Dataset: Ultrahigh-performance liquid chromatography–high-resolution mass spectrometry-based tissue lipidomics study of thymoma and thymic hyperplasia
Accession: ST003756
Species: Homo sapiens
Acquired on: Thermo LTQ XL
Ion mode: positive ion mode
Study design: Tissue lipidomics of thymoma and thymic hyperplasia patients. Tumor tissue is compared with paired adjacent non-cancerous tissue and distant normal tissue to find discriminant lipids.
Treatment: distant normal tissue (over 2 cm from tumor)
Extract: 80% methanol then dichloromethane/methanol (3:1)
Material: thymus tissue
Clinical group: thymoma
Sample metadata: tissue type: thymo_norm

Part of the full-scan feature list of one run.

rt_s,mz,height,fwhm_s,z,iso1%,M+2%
3,102.127,3.0e5,6,-,-,-
5,177.033,1.2e5,10,-,-,-
11,102.127,2.9e5,5,-,-,-
11,118.086,1.1e5,4,-,-,-
16,118.086,1.1e5,17,-,-,-
18,102.127,3.2e5,7,-,-,-
21,102.127,3.4e5,5,-,-,-
26,118.086,1.1e5,15,-,-,-
28,672.409,3.1e5,3,2,55,-
28,650.396,2.8e5,4,2,55,-
28,694.422,2.8e5,3,2,57,-
28,716.435,2.1e5,4,2,54,-
28,738.447,1.5e5,4,2,59,-
28,562.341,1.2e5,5,2,40,-
28,542.335,8.9e4,3,3,54,-
29,628.383,2.6e5,4,2,55,-
29,606.369,2.2e5,4,2,50,-
29,584.355,1.7e5,4,2,46,-
29,540.328,8.8e4,7,1,16,-
30,416.285,2.5e5,9,1,12,-
30,460.309,9.1e4,9,-,-,-
31,104.106,7.2e5,6,1,2,-
31,372.259,5.7e5,10,-,-,-
31,608.383,3.1e5,7,1,19,-
31,652.408,1.2e5,5,1,21,-
32,344.228,3.6e7,7,1,16,1
32,388.254,3.2e7,7,1,18,1
32,432.281,2.1e7,6,1,20,1
32,476.307,1.0e7,6,1,20,1
32,520.333,4.4e6,6,1,13,1
32,393.209,3.3e6,4,1,10,-
32,564.359,1.5e6,6,1,10,2
32,437.235,1.4e6,4,1,8,-
32,102.127,7.3e5,7,-,-,-
32,327.201,6.7e5,6,1,6,-
32,481.260,4.1e5,4,1,12,-
33,300.202,2.5e7,7,1,13,1
33,256.176,1.2e7,6,1,10,-
33,239.149,5.3e6,6,1,8,1
33,305.157,4.9e6,5,1,11,-
33,195.123,4.4e6,6,1,7,-
33,349.183,4.0e6,5,1,10,-
33,212.149,2.9e6,6,1,4,-
33,261.131,2.8e6,5,1,8,-
33,283.175,2.2e6,7,1,7,-
33,217.105,2.0e6,5,1,3,-
33,328.233,1.1e6,10,1,8,-
33,173.078,5.7e5,5,-,-,-
33,196.797,8.8e4,5,-,-,-
34,365.157,3.7e6,5,1,8,3
34,409.183,3.4e6,5,1,10,2
34,453.209,1.9e6,5,1,8,3
34,321.131,1.7e6,6,1,8,4
34,277.105,1.1e6,5,1,5,-
34,497.234,5.0e5,6,1,13,4
34,168.123,3.1e5,6,-,-,-
34,130.159,2.5e5,5,-,-,-
34,151.096,2.3e5,6,-,-,-
34,541.259,1.2e5,5,1,17,-
34,344.208,1.2e5,6,-,-,-
35,240.181,6.6e5,8,1,6,-
35,218.211,6.3e5,6,1,4,-
35,233.079,2.8e5,4,-,-,-
35,262.237,1.6e5,6,1,13,-
35,284.207,1.2e6,10,1,7,-
35,246.243,1.2e6,6,1,8,-
35,290.269,3.9e5,6,1,10,-
35,100.075,2.2e5,6,-,-,-
36,228.196,1.2e5,4,-,-,-
37,453.167,9.0e5,5,1,12,-
37,404.206,2.9e5,4,1,13,-
37,867.368,1.9e5,4,-,-,-
37,437.191,9.3e4,7,1,29,-
38,432.239,1.6e7,6,1,27,3
38,362.326,8.1e5,5,1,14,-
38,846.440,2.9e5,4,1,39,12
39,274.274,1.4e7,6,1,17,1
39,460.269,1.1e7,8,1,29,3
39,318.300,5.5e6,5,1,19,1
39,415.211,2.3e6,6,1,19,1
39,688.477,5.7e5,4,1,26,7
39,488.299,1.3e5,6,1,25,-
40,644.451,2.4e5,4,1,30,-
41,230.248,8.2e5,6,1,11,-
41,851.541,2.1e5,8,2,87,-
41,603.056,1.7e5,7,3,67,-
41,588.381,1.5e5,8,3,76,-
41,873.555,1.2e5,7,2,53,-
41,632.741,9.2e4,5,-,-,-
42,741.480,1.3e6,6,2,69,-
42,763.493,1.2e6,6,2,63,-
42,785.505,8.8e5,5,2,71,-
42,807.518,5.5e5,7,2,71,-
42,829.530,3.1e5,6,2,85,-
42,573.706,1.1e5,8,3,99,-
42,719.466,1.2e6,5,2,66,-
42,697.453,1.1e6,5,2,64,-
42,675.440,1.0e6,5,2,65,-
42,559.030,9.3e4,7,1,16,-
43,653.426,7.9e5,5,2,56,-
43,272.258,5.7e5,4,1,11,-
43,631.413,5.1e5,5,2,57,-
43,609.399,2.8e5,5,2,56,-
43,587.386,1.8e5,4,2,37,-
44,346.331,1.8e6,5,1,18,-
44,294.206,3.7e5,5,1,11,-
44,322.237,2.0e5,4,1,11,-
44,390.357,1.6e5,5,1,16,-
44,220.112,1.2e5,4,-,-,-
44,840.564,9.5e4,5,1,36,17
45,302.305,4.2e6,5,1,18,1
45,752.514,3.6e5,5,1,25,6
45,534.355,2.2e5,5,2,42,-
45,206.096,2.0e5,5,1,7,-
45,796.539,1.8e5,4,1,33,8
45,556.367,1.3e5,5,2,51,-
46,620.437,8.5e5,5,1,23,3
46,664.463,8.5e5,5,1,21,3
46,708.489,6.7e5,5,1,21,3
46,490.329,3.2e5,5,1,8,-
46,512.342,2.8e5,5,2,40,-
46,918.597,1.9e5,5,1,47,12
46,470.331,1.6e5,5,2,29,-
46,492.343,9.4e4,5,2,45,-
46,962.622,9.2e4,6,1,43,-
46,490.830,9.1e4,5,-,-,-
47,576.410,8.7e5,5,1,19,2
47,258.279,3.8e5,5,1,9,-
47,830.545,2.5e5,5,1,30,10
47,874.572,2.3e5,5,1,35,7
47,834.577,2.2e5,5,1,31,9
47,468.315,1.5e5,5,2,46,-
47,878.602,1.3e5,5,1,34,10
48,532.384,7.3e5,5,1,15,2
48,488.357,5.4e5,5,1,11,-
48,279.159,5.2e5,5,1,14,-
48,702.500,4.6e5,5,1,17,3
48,746.526,4.5e5,5,1,20,4
48,790.552,3.5e5,5,1,24,6
48,786.519,2.0e5,5,1,28,8
48,742.492,1.2e5,5,1,32,-
49,658.473,3.6e5,4,1,16,-
49,444.331,3.2e5,5,1,16,-
49,368.425,2.3e5,5,1,15,-
49,698.466,9.1e4,4,1,30,-
50,544.339,4.5e5,5,1,15,-
50,526.292,2.5e5,5,1,16,-
50,400.305,2.0e5,5,1,12,-
50,614.446,1.9e5,5,1,23,-
50,570.419,1.2e5,5,1,18,-
50,356.279,8.6e4,5,1,12,-
51,300.289,2.2e5,5,1,12,-
51,418.388,9.9e4,5,1,19,-
51,526.393,9.3e4,4,1,15,-
52,502.293,3.3e6,6,1,27,2
52,520.338,1.9e6,6,1,22,1
52,374.363,1.2e6,6,1,20,-
52,284.331,1.1e5,5,-,-,-
52,334.310,1.0e5,5,1,10,-
53,330.337,4.3e6,6,1,22,1
53,478.292,3.4e6,6,1,25,2
53,528.307,2.5e5,6,1,15,-
53,550.445,4.1e5,5,1,17,2
53,400.378,3.3e5,5,1,13,-
54,530.346,3.6e6,5,1,32,4
54,502.314,1.6e6,5,1,31,22
54,356.352,1.1e6,6,1,23,-
54,286.310,2.0e5,6,1,13,-
54,485.288,1.3e5,5,1,17,-
56,399.394,1.5e6,6,1,22,1
56,336.326,7.5e5,6,1,21,1
56,512.414,1.7e5,5,1,15,-
56,556.440,1.2e5,5,1,18,-
57,352.321,1.6e6,7,1,23,1
57,397.379,1.5e6,7,1,24,-
57,121.122,1.2e5,37,-,-,-
58,522.354,9.8e5,7,1,23,2
58,496.339,7.8e5,6,1,22,1
58,530.324,4.6e5,6,1,18,2
58,468.388,2.0e5,5,1,17,-
59,424.362,2.2e5,5,1,10,-
60,480.308,1.3e6,7,1,24,2
60,508.435,3.4e5,5,1,21,-
60,380.337,2.1e5,5,1,12,-
60,463.377,1.4e5,5,1,14,-
61,336.311,2.2e5,5,1,12,-
61,312.362,1.9e5,5,1,12,-
62,402.394,4.0e5,5,1,17,-
62,707.806,1.1e5,5,3,115,-
62,364.341,9.5e4,5,1,11,-
63,358.368,2.4e6,6,1,24,1
63,102.127,3.0e5,18,-,-,-
63,678.456,3.0e5,6,3,119,-
63,693.131,1.8e5,6,3,125,-
63,292.284,1.2e5,5,1,11,-
64,663.780,3.8e5,6,3,112,-
64,986.653,1.3e5,5,2,96,-
64,280.263,9.9e4,7,1,14,-
65,649.105,4.2e5,7,3,98,-
65,964.641,2.7e5,5,2,106,-
